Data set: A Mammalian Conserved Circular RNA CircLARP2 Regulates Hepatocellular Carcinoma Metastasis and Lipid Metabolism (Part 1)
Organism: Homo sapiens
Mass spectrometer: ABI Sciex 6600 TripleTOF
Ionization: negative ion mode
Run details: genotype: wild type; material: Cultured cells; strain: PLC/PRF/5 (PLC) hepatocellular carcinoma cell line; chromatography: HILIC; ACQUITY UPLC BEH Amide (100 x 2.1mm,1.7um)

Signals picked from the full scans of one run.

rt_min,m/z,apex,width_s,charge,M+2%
5.58,411.1852,1.2e3,3,-,-
5.58,145.9964,1.2e3,4,-,-
5.59,226.0450,8.0e3,7,-,-
5.59,302.0944,5.7e3,4,-,-
5.59,365.1121,4.1e3,6,-,-
5.59,305.0954,3.9e3,5,-,-
5.59,184.0237,3.1e3,9,-,-
5.59,743.2636,3.0e3,3,-,-
5.59,458.1473,2.4e3,5,1,-
5.59,258.0697,2.3e3,6,-,-
5.59,261.1323,1.7e3,3,-,-
5.59,179.0578,1.6e3,4,-,-
5.59,429.2062,1.5e3,9,-,-
5.59,294.0656,1.2e3,6,-,-
5.59,260.0731,1.2e3,5,-,-
5.59,1058.0155,1.1e3,3,2,-
5.60,742.2701,8.0e3,5,-,-
5.60,671.2219,4.2e3,5,-,-
5.60,112.0514,4.1e3,6,-,-
5.60,428.7098,3.6e3,5,-,-
5.60,282.2331,3.4e3,5,-,-
5.60,880.4089,2.9e3,6,-,-
5.60,881.4267,2.4e3,5,1,-
5.60,605.1879,2.1e3,5,-,-
5.60,75.0084,1.7e3,12,-,-
5.60,327.0881,1.5e3,3,-,-
5.60,758.2401,1.3e3,4,-,-
5.60,700.2572,1.3e3,4,-,-
5.61,299.0849,7.3e3,6,1,-
5.61,308.0972,2.8e3,7,-,-
5.61,340.1602,2.7e3,4,-,-
5.61,726.3810,2.3e3,5,1,-
5.61,248.9719,1.3e3,7,-,-
5.61,824.2705,1.2e3,5,1,-
5.61,177.0356,1.1e3,4,-,-
5.62,345.0825,3.0e3,4,-,-
5.62,223.0244,2.3e3,6,-,-
5.62,618.3083,2.2e3,4,1,-
5.62,558.2984,1.9e3,5,-,-
5.62,121.0294,1.6e3,14,-,-
